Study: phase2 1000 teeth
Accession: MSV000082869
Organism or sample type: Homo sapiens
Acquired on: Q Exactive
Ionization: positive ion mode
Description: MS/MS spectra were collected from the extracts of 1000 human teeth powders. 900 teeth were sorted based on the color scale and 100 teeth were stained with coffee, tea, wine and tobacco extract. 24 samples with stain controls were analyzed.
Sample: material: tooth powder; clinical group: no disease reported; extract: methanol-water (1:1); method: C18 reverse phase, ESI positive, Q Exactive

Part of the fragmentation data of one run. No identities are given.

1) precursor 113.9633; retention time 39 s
# m/z (Th), Intensity
86.0599, 780
90.9475, 1000
91.0570, 97
96.0805, 40
97.0282, 32
108.9580, 234
113.9634, 382

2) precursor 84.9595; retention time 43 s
# m/z (Th), Intensity
84.9596, 1000
85.0283, 89
85.0396, 132
85.0473, 67
85.0647, 87
85.0759, 132
85.0841, 34

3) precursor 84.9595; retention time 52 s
# m/z (Th), Intensity
79.0730, 7
84.9596, 1000

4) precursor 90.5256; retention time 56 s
# m/z (Th), Intensity
79.0178, 1000
88.0230, 451

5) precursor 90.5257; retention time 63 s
# m/z (Th), Intensity
79.0179, 1000
88.0230, 456

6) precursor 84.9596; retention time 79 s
# m/z (Th), Intensity
84.9596, 1000
85.0283, 54
85.0397, 68
85.0476, 45
85.0648, 52
85.0759, 226

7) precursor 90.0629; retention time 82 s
# m/z (Th), Intensity
79.0179, 1000
87.0040, 412
88.0040, 62
88.0230, 470
90.0630, 48

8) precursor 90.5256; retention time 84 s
# m/z (Th), Intensity
79.0178, 1000
88.0230, 398

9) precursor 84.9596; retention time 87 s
# m/z (Th), Intensity
84.9596, 1000
85.0284, 65
85.0394, 60
85.0476, 54
85.0647, 43
85.0759, 163

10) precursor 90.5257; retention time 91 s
# m/z (Th), Intensity
79.0179, 1000
88.0230, 489

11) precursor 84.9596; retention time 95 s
# m/z (Th), Intensity
84.9596, 1000
85.0285, 89
85.0395, 96
85.0474, 34
85.0647, 19
85.0760, 132
85.0842, 36

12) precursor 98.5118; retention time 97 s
# m/z (Th), Intensity
77.9988, 84
87.0039, 1000
90.9474, 163
96.0090, 104

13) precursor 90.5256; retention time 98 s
# m/z (Th), Intensity
79.0179, 1000
88.0230, 504

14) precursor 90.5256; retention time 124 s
# m/z (Th), Intensity
79.0179, 1000
88.0229, 447

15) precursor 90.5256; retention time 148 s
# m/z (Th), Intensity
79.0179, 1000
88.0230, 421

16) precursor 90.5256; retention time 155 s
# m/z (Th), Intensity
79.0179, 1000
80.1122, 48
88.0229, 581

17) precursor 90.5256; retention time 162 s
# m/z (Th), Intensity
79.0179, 1000
88.0228, 331

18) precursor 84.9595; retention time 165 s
# m/z (Th), Intensity
84.9596, 1000
85.0283, 38
85.0396, 105
85.0475, 20
85.0646, 23
85.0761, 129
85.0839, 21

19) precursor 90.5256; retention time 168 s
# m/z (Th), Intensity
79.0178, 1000
88.0229, 585

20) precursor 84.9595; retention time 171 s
# m/z (Th), Intensity
84.9596, 1000
85.0284, 33
85.0396, 105
85.0471, 22
85.0648, 26
85.0760, 105
85.0839, 29

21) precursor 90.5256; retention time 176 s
# m/z (Th), Intensity
79.0179, 1000
88.0230, 502

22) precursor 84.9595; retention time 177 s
# m/z (Th), Intensity
84.9596, 1000
85.0283, 71
85.0395, 94
85.0475, 30
85.0647, 26
85.0760, 119

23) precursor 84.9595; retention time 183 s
# m/z (Th), Intensity
84.9596, 1000
85.0282, 31
85.0395, 102
85.0474, 13
85.0648, 89
85.0758, 76
85.0837, 16

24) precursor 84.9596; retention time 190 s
# m/z (Th), Intensity
84.9596, 1000
85.0283, 65
85.0394, 120
85.0473, 24
85.0647, 25
85.0760, 74
85.0838, 15

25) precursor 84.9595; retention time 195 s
# m/z (Th), Intensity
84.9596, 1000
85.0285, 17
85.0395, 127
85.0646, 53
85.0759, 82

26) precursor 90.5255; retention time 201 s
# m/z (Th), Intensity
78.0652, 51
79.0179, 1000
88.0230, 453

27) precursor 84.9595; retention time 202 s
# m/z (Th), Intensity
84.9596, 1000
85.0283, 77
85.0396, 114
85.0475, 29
85.0646, 26
85.0760, 117
85.0839, 31

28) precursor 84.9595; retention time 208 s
# m/z (Th), Intensity
84.9596, 1000
85.0282, 65
85.0396, 92
85.0475, 20
85.0648, 25
85.0759, 112

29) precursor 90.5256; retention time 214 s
# m/z (Th), Intensity
79.0178, 1000
88.0229, 517

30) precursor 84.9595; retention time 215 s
# m/z (Th), Intensity
76.8932, 15
84.9596, 1000

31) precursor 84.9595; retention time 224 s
# m/z (Th), Intensity
84.9596, 1000
85.0285, 66
85.0396, 262
85.0475, 109
85.0647, 47
85.0759, 322

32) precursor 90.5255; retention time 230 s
# m/z (Th), Intensity
79.0179, 1000
88.0230, 552

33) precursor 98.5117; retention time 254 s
# m/z (Th), Intensity
81.0332, 34
81.0447, 49
87.0039, 1000
90.9475, 143
96.0092, 146

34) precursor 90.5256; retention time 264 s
# m/z (Th), Intensity
79.0179, 1000
86.8675, 209
88.0233, 192

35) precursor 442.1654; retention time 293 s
# m/z (Th), Intensity
92.0259, 309
94.0230, 668
119.0854, 64
171.0378, 33
185.0536, 48
267.1496, 130
269.1469, 276
442.1664, 1000

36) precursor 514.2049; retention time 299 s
# m/z (Th), Intensity
91.0541, 517
116.1068, 26
135.1041, 22
282.1245, 51
350.1890, 45
374.1880, 86
386.1641, 110
422.1380, 145
478.2253, 70
514.2003, 1000

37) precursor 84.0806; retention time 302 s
# m/z (Th), Intensity
84.0443, 1000
84.0555, 136
84.0806, 437

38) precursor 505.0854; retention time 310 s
# m/z (Th), Intensity
91.0572, 456
149.0446, 143
167.0551, 345
400.9837, 97
402.9630, 151
418.9943, 1000
489.0552, 33

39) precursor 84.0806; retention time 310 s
# m/z (Th), Intensity
78.7833, 57
84.0807, 1000

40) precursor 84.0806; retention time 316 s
# m/z (Th), Intensity
83.9936, 35
84.0443, 1000
84.0806, 510

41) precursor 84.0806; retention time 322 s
# m/z (Th), Intensity
84.0444, 1000
84.0556, 154
84.0807, 457

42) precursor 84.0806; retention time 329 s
# m/z (Th), Intensity
84.0443, 1000
84.0554, 171
84.0806, 377

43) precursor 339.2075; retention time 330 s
# m/z (Th), Intensity
227.0827, 565
267.9979, 33
282.0504, 80
283.1448, 1000
284.0298, 137
299.0607, 129
300.0611, 867
339.2089, 80

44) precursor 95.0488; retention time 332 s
# m/z (Th), Intensity
76.6328, 22
95.0489, 1000

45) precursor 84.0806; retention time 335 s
# m/z (Th), Intensity
77.6736, 55
84.0806, 1000

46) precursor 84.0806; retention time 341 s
# m/z (Th), Intensity
76.2653, 49
84.0806, 1000

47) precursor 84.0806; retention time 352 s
# m/z (Th), Intensity
84.0443, 1000
84.0556, 132
84.0637, 133
84.0806, 481

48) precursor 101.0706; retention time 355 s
# m/z (Th), Intensity
101.0344, 194
101.0708, 1000
101.1072, 61

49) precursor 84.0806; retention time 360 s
# m/z (Th), Intensity
80.2811, 70
84.0807, 1000

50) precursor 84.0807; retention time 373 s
# m/z (Th), Intensity
83.2692, 40
84.0444, 1000
84.0558, 169
84.0808, 674

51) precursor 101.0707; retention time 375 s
# m/z (Th), Intensity
83.0488, 32
101.0708, 1000

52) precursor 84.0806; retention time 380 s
# m/z (Th), Intensity
82.0649, 49
84.0806, 1000

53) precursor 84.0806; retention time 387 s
# m/z (Th), Intensity
84.0443, 1000
84.0556, 271
84.0808, 699

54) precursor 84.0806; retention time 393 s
# m/z (Th), Intensity
84.0444, 974
84.0556, 314
84.0637, 215
84.0807, 1000

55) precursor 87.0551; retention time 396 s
# m/z (Th), Intensity
87.0552, 1000
87.0631, 335
87.0915, 113

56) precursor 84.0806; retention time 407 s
# m/z (Th), Intensity
84.0443, 823
84.0555, 406
84.0637, 258
84.0807, 1000

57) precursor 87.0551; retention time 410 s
# m/z (Th), Intensity
87.0551, 1000
87.0631, 237
87.0917, 121

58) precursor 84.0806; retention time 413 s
# m/z (Th), Intensity
84.0443, 602
84.0554, 360
84.0637, 217
84.0807, 1000

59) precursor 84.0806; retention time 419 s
# m/z (Th), Intensity
84.0443, 605
84.0557, 330
84.0633, 299
84.0807, 1000

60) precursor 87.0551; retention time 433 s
# m/z (Th), Intensity
87.0551, 1000
87.0628, 154
87.0916, 119
